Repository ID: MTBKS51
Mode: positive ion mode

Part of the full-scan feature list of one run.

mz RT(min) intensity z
125.021 3.43 4.4e1 -
111.018 3.45 3.9e1 -
381.168 3.48 5.2e1 -
251.089 3.48 4.9e1 -
469.099 3.48 4.4e1 -
269.095 3.49 1.1e2 -
310.141 3.49 8.5e1 -
484.051 3.49 5.3e1 -
195.063 3.49 4.9e1 -
177.052 3.49 4.4e1 -
457.103 3.52 8.8e1 -
207.054 3.52 6.4e1 -
303.981 3.52 3.7e1 -
207.060 3.53 6.9e1 -
369.109 3.53 1.2e2 1
303.987 3.53 4.7e1 -
193.046 3.54 1.0e2 -
611.147 3.55 6.6e1 -
449.100 3.55 4.9e1 -
355.091 3.56 4.9e1 -
128.949 3.59 6.3e1 -
186.955 3.59 5.1e1 -
327.195 3.59 4.9e1 -
366.165 3.60 7.0e1 -
353.123 3.60 4.1e1 -
278.162 3.61 5.7e1 -
157.999 3.63 9.0e1 -
130.965 3.63 7.3e1 -
158.001 3.64 9.0e1 -
141.956 3.64 7.8e1 1
102.012 3.64 4.5e1 -
158.958 3.65 1.7e2 1
546.126 3.65 4.5e1 -
268.099 3.65 3.7e1 -
130.006 3.66 5.3e1 -
219.099 3.68 8.0e1 -
130.158 3.69 5.3e1 -
125.023 3.70 3.9e1 -
186.954 3.70 5.7e1 -
207.063 3.70 5.5e1 -
353.131 3.71 8.6e1 1
649.068 3.73 9.7e1 -
794.125 3.73 9.3e1 1
648.069 3.73 8.7e1 -
768.164 3.73 5.3e1 -
765.179 3.73 3.8e1 -
405.208 3.74 7.9e1 -
1535.330 3.74 7.7e1 -
836.148 3.74 5.6e1 -
1483.430 3.74 4.3e1 -
311.071 3.75 5.4e1 -
385.049 3.75 1.2e2 -
130.964 3.75 7.1e1 -
1138.287 3.75 4.2e1 1
370.104 3.75 4.1e1 -
130.007 3.79 5.3e1 -
236.128 3.81 1.0e2 -
1343.331 3.81 4.2e1 -
487.045 3.82 1.2e2 -
432.175 3.82 6.8e1 -
637.145 3.82 5.6e1 -
573.130 3.82 5.3e1 -
591.157 3.82 4.5e1 -
649.206 3.83 1.6e2 -
1059.231 3.83 1.5e2 -
1186.311 3.83 1.5e2 2
145.046 3.83 1.2e2 -
414.072 3.83 1.1e2 -
1379.373 3.83 1.1e2 -
602.083 3.83 1.0e2 1
378.015 3.83 1.0e2 -
599.144 3.83 9.8e1 2
1212.265 3.83 8.6e1 1
163.059 3.83 8.5e1 -
1380.871 3.83 8.4e1 -
792.699 3.83 7.2e1 -
674.110 3.83 7.0e1 -
995.251 3.83 6.3e1 -
711.216 3.83 5.6e1 -
1381.370 3.83 4.8e1 -
1765.502 3.83 4.5e1 -
448.036 3.83 4.5e1 -
127.037 3.83 4.4e1 -
805.203 3.83 4.3e1 -
992.741 3.83 4.1e1 -
1114.367 3.83 3.9e1 -
739.200 3.84 8.2e1 -
233.083 3.84 5.1e1 -
174.969 3.84 4.5e1 -
331.109 3.84 4.5e1 -
1058.232 3.84 4.3e1 -
442.039 3.85 7.3e1 -
412.086 3.86 4.5e1 -
385.107 3.86 5.5e1 -
308.105 3.87 1.4e2 -
382.090 3.87 7.1e1 -
219.056 3.87 5.5e1 -
401.113 3.88 1.3e2 1
319.139 3.88 1.2e2 -
452.023 3.88 1.0e2 -
479.072 3.88 9.1e1 -
398.103 3.88 9.0e1 -
423.072 3.88 8.3e1 -
383.112 3.88 7.9e1 -
783.214 3.88 7.8e1 -
534.989 3.88 6.2e1 -
431.101 3.88 5.9e1 -
269.054 3.88 5.3e1 -
381.102 3.89 5.5e1 -
453.036 3.89 3.9e1 -
428.170 3.90 1.0e2 -
757.209 3.90 7.0e1 -
490.261 3.90 4.4e1 -
175.112 3.91 8.6e1 -
409.091 3.91 7.3e1 -
887.162 3.91 4.2e1 -
452.107 3.92 8.1e1 -
216.136 3.92 3.7e1 -
355.116 3.95 1.2e2 -
373.116 3.95 1.0e2 -
790.266 3.97 1.6e2 1
335.053 3.97 4.5e1 -
418.161 3.97 1.6e2 -
635.143 3.97 1.5e2 -
432.177 3.97 1.1e2 -
175.034 3.97 8.9e1 1
826.149 3.97 8.3e1 -
626.207 3.97 6.8e1 -
811.196 3.97 6.8e1 -
667.112 3.97 6.5e1 -
145.047 3.97 4.3e1 -
369.106 3.98 7.2e1 1
602.083 3.98 6.6e1 -
338.005 3.98 6.5e1 -
525.193 3.98 4.7e1 -
757.210 3.98 3.8e1 -
223.052 3.98 3.7e1 -
700.271 3.99 5.9e1 -
387.190 4.01 1.6e2 -
209.148 4.01 1.1e2 -
843.307 4.01 8.6e1 -
189.124 4.01 7.4e1 -
208.139 4.01 7.4e1 -
163.110 4.01 6.6e1 -
844.321 4.01 5.5e1 -
191.137 4.01 5.2e1 -
161.129 4.01 4.1e1 -
354.110 4.02 6.7e1 -
149.094 4.02 5.8e1 -
409.174 4.02 5.8e1 -
191.031 4.03 5.1e1 -
978.371 4.03 4.2e1 1
379.087 4.06 1.3e2 -
157.999 4.06 8.7e1 -
130.964 4.06 6.8e1 -
503.182 4.08 5.7e1 -
237.070 4.08 9.0e1 -
219.062 4.08 6.6e1 -
186.954 4.08 6.3e1 -
141.957 4.10 6.6e1 -
698.618 4.15 8.2e1 2
1360.349 4.15 3.8e1 -
1375.319 4.16 7.3e1 1
1181.276 4.17 7.4e1 1
1341.318 4.17 4.9e1 -
335.150 4.19 1.1e2 1
193.046 4.19 1.6e2 -
714.242 4.19 4.0e1 -
1374.345 4.20 7.5e1 -
414.158 4.20 3.7e1 -
484.173 4.21 1.4e2 -
476.293 4.21 6.7e1 -
509.167 4.21 4.5e1 -
741.205 4.21 3.8e1 -
648.067 4.25 1.4e2 1
231.045 4.26 1.1e2 -
971.189 4.26 8.4e1 1
669.205 4.27 7.3e1 -
305.115 4.27 5.9e1 -
1020.281 4.27 4.9e1 1
118.063 4.27 4.8e1 -
109.026 4.27 4.4e1 -
127.036 4.28 1.3e2 -
377.034 4.28 1.2e2 -
361.080 4.28 1.0e2 -
417.062 4.28 8.3e1 -
345.111 4.28 7.2e1 -
376.040 4.28 6.4e1 -
339.100 4.28 4.4e1 -
461.078 4.28 3.9e1 -
1361.338 4.30 1.0e2 1
537.200 4.31 8.3e1 1
520.173 4.32 7.3e1 1
519.188 4.32 6.7e1 -
251.087 4.32 5.1e1 -
625.164 4.33 1.1e2 1
235.413 4.34 1.2e2 -
741.216 4.36 1.5e2 1
575.162 4.36 1.0e2 -
945.345 4.36 5.0e1 1
772.247 4.36 4.2e1 -
369.178 4.37 1.2e2 -
481.131 4.37 7.6e1 -
351.167 4.37 7.4e1 -
425.153 4.37 6.6e1 -
393.133 4.37 4.6e1 -
189.121 4.38 7.9e1 -
409.173 4.38 7.8e1 -
151.073 4.38 7.6e1 -
315.129 4.38 6.5e1 -
109.062 4.38 6.2e1 -
520.321 4.38 4.9e1 -
477.173 4.39 5.5e1 -
111.017 4.39 5.2e1 -
102.013 4.40 5.3e1 -
130.006 4.42 5.7e1 -
219.100 4.44 6.4e1 -
118.030 4.46 1.3e2 -
402.114 4.46 1.2e2 -
455.025 4.46 9.4e1 1
205.040 4.46 9.3e1 -
535.986 4.46 8.4e1 -
452.023 4.46 7.3e1 -
193.120 4.46 7.1e1 -
880.178 4.46 4.2e1 -
130.062 4.46 1.6e2 -
240.063 4.46 1.4e2 -
441.169 4.46 1.4e2 1
877.183 4.46 6.0e1 -
421.005 4.47 7.9e1 -
206.046 4.47 7.0e1 -
514.209 4.47 5.6e1 -
177.045 4.48 4.9e1 -
291.092 4.52 1.2e2 -
128.949 4.52 6.6e1 -
186.954 4.52 5.8e1 -
144.042 4.52 5.0e1 -
183.134 4.54 6.4e1 -
741.213 4.54 5.8e1 -
415.280 4.54 4.5e1 -
165.124 4.55 1.5e2 -
189.122 4.55 1.1e2 -
797.337 4.55 1.1e2 -
411.153 4.55 8.6e1 -
141.957 4.55 7.4e1 -
409.175 4.55 6.9e1 -
149.091 4.55 6.8e1 -
387.188 4.55 6.4e1 -
167.104 4.55 6.2e1 -
107.083 4.55 6.0e1 -
123.079 4.55 5.6e1 -
239.125 4.55 5.4e1 -
226.148 4.55 5.3e1 -
223.128 4.55 4.5e1 -
336.140 4.56 7.3e1 -
151.072 4.56 6.0e1 -
528.044 4.60 1.3e2 -
1157.311 4.60 7.8e1 -
1210.220 4.60 7.7e1 1
617.115 4.60 4.7e1 -
632.069 4.61 1.5e2 1
674.106 4.61 1.1e2 1
1065.179 4.61 6.7e1 1
1181.281 4.61 5.3e1 -
530.055 4.61 5.1e1 -
961.373 4.63 8.9e1 1
538.222 4.65 9.4e1 -
311.120 4.66 1.1e2 -
207.137 4.66 6.4e1 -
609.171 4.66 5.2e1 -
102.014 4.66 4.2e1 -
520.178 4.67 5.7e1 -
576.114 4.68 5.6e1 -
540.230 4.69 9.5e1 -
102.011 4.69 3.8e1 -
547.169 4.70 4.1e1 -
460.110 4.71 8.6e1 -
512.195 4.72 1.2e2 -
158.000 4.72 9.8e1 -
784.297 4.72 5.2e1 -
369.112 4.72 4.2e1 -
374.136 4.73 1.2e2 1
397.153 4.74 4.8e1 -
186.952 4.74 6.2e1 -
857.323 4.78 4.2e1 -
473.063 4.79 1.6e2 -
123.041 4.79 1.2e2 1
343.110 4.79 8.3e1 -
458.101 4.79 6.0e1 -
237.031 4.79 4.7e1 -
464.200 4.79 1.3e2 -
443.106 4.79 1.1e2 -
355.107 4.79 1.0e2 -
325.098 4.79 9.4e1 -
137.058 4.79 6.7e1 -
147.041 4.79 5.9e1 -
451.185 4.79 5.9e1 -
289.043 4.79 4.7e1 -
179.067 4.79 3.9e1 -
105.031 4.79 3.7e1 -
419.147 4.80 5.3e1 -
509.042 4.80 4.4e1 -
130.007 4.83 4.7e1 -
154.984 4.85 3.8e1 -
353.161 4.85 7.7e1 -
967.334 4.86 4.0e1 -
350.002 4.87 1.1e2 -
394.009 4.87 8.2e1 -
757.151 4.87 6.2e1 -
803.122 4.87 4.8e1 -
700.142 4.88 1.5e2 -
1060.141 4.88 9.2e1 -
541.109 4.88 8.6e1 -
1049.199 4.88 6.5e1 -
514.094 4.88 5.5e1 -
1075.645 4.88 3.9e1 -
743.074 4.88 3.9e1 -
547.132 4.89 1.2e2 -
359.105 4.89 1.1e2 -
426.152 4.89 1.1e2 -
1361.309 4.89 9.7e1 1
1143.195 4.89 7.5e1 1
1083.142 4.89 6.7e1 -
335.055 4.89 6.1e1 -
1005.195 4.89 5.2e1 -
499.070 4.89 4.9e1 -
1429.227 4.89 4.3e1 -
503.107 4.90 1.3e2 1
665.123 4.90 1.2e2 1
391.057 4.90 1.0e2 -
663.111 4.90 1.0e2 1
355.064 4.90 9.4e1 -
373.072 4.90 9.2e1 -
1022.238 4.90 9.1e1 -
696.153 4.90 8.9e1 -
695.134 4.90 8.9e1 -
809.306 4.90 7.4e1 -
1400.202 4.90 7.0e1 1
870.158 4.90 6.6e1 2
865.154 4.90 6.3e1 -
1036.233 4.90 5.6e1 -
667.133 4.90 5.3e1 -
357.069 4.90 5.2e1 -
887.193 4.90 5.0e1 -
713.148 4.90 5.0e1 -
1072.160 4.90 4.9e1 -
1384.262 4.90 4.7e1 -
559.078 4.90 4.5e1 -
1359.286 4.90 4.4e1 -
514.087 4.90 4.3e1 -
1071.174 4.90 3.7e1 -
392.037 4.90 1.4e2 -
1073.145 4.90 1.4e2 -
1079.142 4.90 1.1e2 -
1413.220 4.90 1.1e2 -
331.111 4.90 1.0e2 -
720.105 4.90 8.9e1 -
655.205 4.90 8.5e1 -
1048.175 4.90 7.8e1 -
619.066 4.90 7.3e1 -
885.190 4.90 7.2e1 -
738.072 4.90 6.9e1 -
412.005 4.90 6.5e1 -
1400.220 4.90 5.9e1 1
1061.137 4.90 5.6e1 -
707.121 4.90 4.7e1 -
1044.204 4.90 4.6e1 -
356.067 4.90 4.6e1 -
1058.114 4.90 4.2e1 -
1043.185 4.91 7.7e1 -
413.009 4.91 6.0e1 -
1070.153 4.91 5.6e1 -
601.051 4.91 5.5e1 -
351.007 4.92 6.8e1 -
589.099 4.92 5.1e1 -
825.302 4.92 4.0e1 -
396.007 4.92 3.9e1 -
251.181 4.94 5.0e1 -
335.151 4.95 5.7e1 -
871.302 4.95 4.3e1 -
229.971 4.96 6.4e1 -
342.078 4.96 9.4e1 -
739.074 4.96 9.1e1 -
529.020 4.96 6.5e1 -
600.049 4.96 4.2e1 -
207.475 4.97 1.4e2 -
372.120 4.97 1.1e2 -
730.082 4.97 7.9e1 -
743.062 4.97 6.4e1 1
721.087 4.97 5.3e1 -
748.068 4.97 4.4e1 -
1079.151 4.97 3.7e1 -
339.061 4.98 1.6e2 -
365.037 4.98 1.4e2 -
733.075 4.98 1.1e2 -
681.157 4.98 8.3e1 -
355.054 4.98 6.3e1 -
731.107 4.98 5.6e1 -
353.163 4.98 5.3e1 -
305.018 4.98 4.2e1 -
